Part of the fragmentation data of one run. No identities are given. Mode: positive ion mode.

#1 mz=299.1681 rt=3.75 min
mz,intensity
299.170,100
282.135,28
281.156,36
281.105,24
263.091,20
253.105,18
235.153,13
235.096,35
221.136,13
221.080,14
217.122,14
217.087,24
207.101,16
193.087,16
191.107,17
189.091,20
187.148,15
177.091,13
175.076,19
165.091,14
161.097,14
157.032,25
147.081,16
145.101,32
141.037,27
133.101,17
131.086,17
121.102,13
119.086,19
113.042,17
111.027,22
109.102,17
105.070,16
97.011,18
93.070,13
81.070,13

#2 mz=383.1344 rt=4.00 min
mz,intensity
366.164,39
365.121,89
348.148,33
347.151,44
347.114,80
337.130,49
329.136,38
329.104,39
319.155,34
319.119,100
305.103,34
301.144,54
301.108,76
291.124,36
277.108,42
275.128,35
273.113,69
259.097,57
257.117,50
255.102,48
245.117,47
231.103,34
229.123,41
227.107,52
215.107,44
213.092,36
211.113,34
203.107,34
201.091,30
199.112,36
187.112,34
183.117,33
177.091,34
173.096,39
161.096,32
109.065,37

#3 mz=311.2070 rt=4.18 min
mz,intensity
311.205,100
294.134,30
293.145,36
293.104,32
276.124,14
275.126,23
275.092,20
265.105,27
247.134,17
247.095,34
233.117,15
229.122,21
229.086,14
219.101,24
205.122,14
205.086,18
203.107,18
201.091,18
191.107,15
189.091,14
187.112,18
177.092,19
175.112,14
173.096,19
163.075,14
161.096,19
159.117,16
151.097,13
145.102,16
143.107,25
133.101,15
133.086,30
131.086,14
99.081,35
89.060,36
81.070,20

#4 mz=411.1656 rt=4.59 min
mz,intensity
411.169,100
394.156,45
393.159,75
393.117,37
376.142,37
376.105,30
375.147,62
358.094,30
357.134,43
347.150,69
347.112,36
333.134,31
329.139,85
315.123,32
311.128,28
301.144,63
301.108,35
287.128,38
283.133,50
273.113,26
269.118,33
259.133,28
255.103,31
241.123,51
229.122,34
215.106,32
213.128,25
211.112,26
203.107,28
201.091,33
197.097,26
173.096,27
147.081,29
123.081,26
119.086,26
109.065,25

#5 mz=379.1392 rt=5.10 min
mz,intensity
379.137,100
361.165,35
361.129,32
343.155,29
343.117,18
333.168,15
333.133,21
315.160,27
315.124,32
297.149,24
297.113,16
287.128,19
273.112,14
271.134,12
269.153,17
269.119,15
259.133,13
255.138,14
243.139,11
241.123,18
229.123,13
227.142,11
227.108,16
225.128,11
215.108,10
199.112,14
187.112,11
185.096,11
183.117,11
171.116,10
169.102,11
157.102,10
123.081,12
109.065,12
99.044,13
95.049,10

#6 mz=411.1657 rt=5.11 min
mz,intensity
394.154,50
393.153,90
376.143,48
375.144,89
365.163,46
357.171,30
357.134,46
347.149,100
330.139,31
329.139,91
319.155,36
315.123,38
311.128,45
301.144,56
287.128,60
283.133,46
269.119,31
259.133,32
255.138,33
245.117,30
241.123,33
229.123,33
227.107,37
215.107,33
201.092,34
189.091,42
187.112,31
171.117,40
147.081,32
135.081,33
128.082,98
119.086,33
109.065,40
107.085,36
95.049,34
83.049,37

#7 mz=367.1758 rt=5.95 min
mz,intensity
367.173,100
350.167,28
349.165,61
349.127,33
344.116,25
332.156,25
331.154,52
321.171,39
321.133,23
313.144,25
307.154,20
303.160,54
303.123,26
289.144,30
285.149,48
275.164,19
275.129,21
271.133,24
261.149,23
257.154,34
257.118,20
243.138,29
229.123,26
201.128,19
185.133,19
175.112,19
171.117,22
159.117,23
159.081,20
157.101,25
145.101,21
135.081,19
123.080,23
114.092,22
107.085,26
83.049,20

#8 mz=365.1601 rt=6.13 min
mz,intensity
365.158,100
347.187,24
347.149,32
329.175,21
329.138,22
319.154,23
305.138,13
301.180,15
301.144,30
287.128,9
283.169,10
283.133,16
273.149,17
259.133,14
255.139,17
241.123,13
231.137,11
229.123,10
217.122,9
213.128,11
203.107,10
199.111,11
185.133,11
173.097,12
171.117,10
161.097,10
157.102,10
147.081,9
145.102,11
123.080,9
121.101,9
119.086,12
109.065,9
107.086,10
99.044,14
83.049,9

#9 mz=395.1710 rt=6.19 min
mz,intensity
395.166,100
378.157,16
377.158,38
360.150,14
359.190,17
359.148,30
349.165,19
341.138,12
335.148,15
331.191,14
331.155,39
317.138,15
313.181,12
313.143,31
303.160,15
297.185,19
289.143,17
285.149,28
271.133,24
257.154,13
243.138,17
229.123,15
183.117,12
177.091,12
173.096,15
171.117,14
157.102,13
145.102,11
123.081,16
121.101,14
121.065,12
119.085,16
109.065,14
107.086,12
95.086,14
83.049,12

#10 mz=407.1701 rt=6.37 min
mz,intensity
407.168,100
389.201,21
389.155,21
371.190,18
371.145,14
361.164,14
353.175,9
347.149,8
343.192,14
343.155,17
329.176,8
329.138,8
325.181,8
325.144,10
315.160,12
311.163,8
301.144,9
297.149,13
269.154,9
255.138,8
241.123,8
191.107,8
185.097,9
175.076,9
173.096,7
171.117,8
161.096,8
159.117,10
157.102,7
135.081,8
133.101,10
131.086,8
123.081,8
109.065,9
107.086,8
97.065,10

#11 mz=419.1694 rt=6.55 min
mz,intensity
419.168,100
401.203,11
401.152,15
383.186,7
383.147,5
375.179,6
373.202,5
373.165,7
365.175,5
357.168,5
355.191,9
355.153,7
327.159,5
295.170,8
295.133,5
197.079,5
189.091,5
185.097,5
173.097,5
159.117,5
149.060,5
145.102,7
137.058,7
135.081,6
123.081,6
123.042,11
121.065,5
119.086,7
109.065,7
107.086,8
105.070,5
99.044,5
95.086,5
93.070,5
83.049,5
81.070,5

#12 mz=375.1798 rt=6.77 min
mz,intensity
375.178,100
357.207,7
357.170,12
357.131,7
339.196,5
339.159,5
329.174,8
315.160,3
313.143,4
311.164,11
301.143,4
297.149,4
283.169,6
269.154,5
255.137,3
241.122,4
229.123,4
209.133,4
195.117,3
185.096,3
183.117,4
173.096,4
171.117,4
163.076,3
161.096,4
159.117,4
157.101,4
147.117,4
135.080,3
133.101,4
123.080,4
119.086,5
109.102,4
107.086,5
105.070,6
97.065,5

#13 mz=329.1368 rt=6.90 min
mz,intensity
329.136,100
312.153,3
311.165,4
311.128,5
301.143,3
294.140,3
283.170,6
283.133,3
269.154,3
265.123,3
195.118,3
191.034,3
171.117,2
167.102,5
166.095,3
159.117,3
159.080,3
148.084,5
145.102,3
139.075,3
137.059,2
135.080,4
133.101,2
123.081,4
121.102,3
121.065,3
120.089,8
119.086,5
111.081,2
109.065,3
105.070,3
99.044,2
97.065,4
95.086,4
95.049,3
93.070,3

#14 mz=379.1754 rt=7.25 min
mz,intensity
379.173,100
362.168,23
361.202,16
361.162,24
344.160,15
343.192,19
343.155,21
333.168,19
316.162,16
315.159,28
301.144,17
297.149,13
287.165,12
273.149,13
269.154,14
255.139,13
245.154,11
241.159,10
213.128,11
191.108,11
187.112,15
171.117,13
159.117,15
159.081,11
149.097,14
145.102,15
133.101,18
123.080,11
121.101,13
119.086,13
109.065,11
107.086,16
95.086,16
95.049,10
93.070,12
81.070,10

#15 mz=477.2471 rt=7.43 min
mz,intensity
477.252,100
459.196,7
445.182,5
389.193,7
305.118,5
233.155,4
209.133,4
189.128,6
179.106,4
177.091,4
175.112,6
173.097,4
171.117,8
161.132,5
161.096,5
159.117,8
157.102,7
145.101,7
137.058,11
135.081,6
133.102,5
131.086,7
123.080,8
123.042,13
121.101,5
119.086,6
109.102,7
109.065,6
107.086,11
105.070,9
97.065,6
95.086,8
95.049,8
93.070,5
83.050,5
81.070,5

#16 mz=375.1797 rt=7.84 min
mz,intensity
375.178,100
357.206,10
357.167,16
339.159,5
329.209,6
329.174,10
315.158,7
311.164,8
293.153,5
283.169,7
269.154,6
255.138,6
227.107,6
215.108,6
187.112,5
173.096,5
171.117,6
163.112,6
161.097,6
157.101,8
147.080,5
137.096,5
133.101,7
123.042,7
121.101,6
119.085,9
111.080,6
109.065,7
107.086,8
101.060,6
99.044,7
97.065,7
95.086,7
93.070,6
85.065,6
83.049,5

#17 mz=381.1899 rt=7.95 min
mz,intensity
381.192,100
364.182,29
363.178,19
346.174,21
345.169,29
328.162,15
323.147,13
318.179,15
317.175,18
271.170,13
251.126,15
237.110,24
209.079,39
195.100,18
193.085,37
175.113,13
171.117,12
161.096,14
159.117,12
147.081,13
145.101,13
137.096,15
135.080,12
133.101,18
123.081,22
123.042,31
121.101,22
121.064,14
111.080,12
109.065,16
107.085,16
99.044,13
97.065,13
95.086,19
95.049,12
81.070,12

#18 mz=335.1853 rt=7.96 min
mz,intensity
335.184,100
317.211,19
317.175,31
299.165,17
289.180,13
271.169,15
261.148,20
257.153,10
243.138,14
209.117,13
201.127,9
191.106,9
189.127,9
173.133,9
173.096,10
171.117,10
161.097,10
159.117,10
157.101,11
153.055,17
147.117,9
147.080,9
145.101,10
135.081,10
133.101,11
123.080,12
121.101,10
119.086,11
111.081,9
109.102,14
107.086,13
105.070,10
99.044,9
97.065,10
95.086,15
93.070,10

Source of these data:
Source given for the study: environmental samples
MS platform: Q Exactive
Material: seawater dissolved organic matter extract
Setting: dark incubation experiment
Extract: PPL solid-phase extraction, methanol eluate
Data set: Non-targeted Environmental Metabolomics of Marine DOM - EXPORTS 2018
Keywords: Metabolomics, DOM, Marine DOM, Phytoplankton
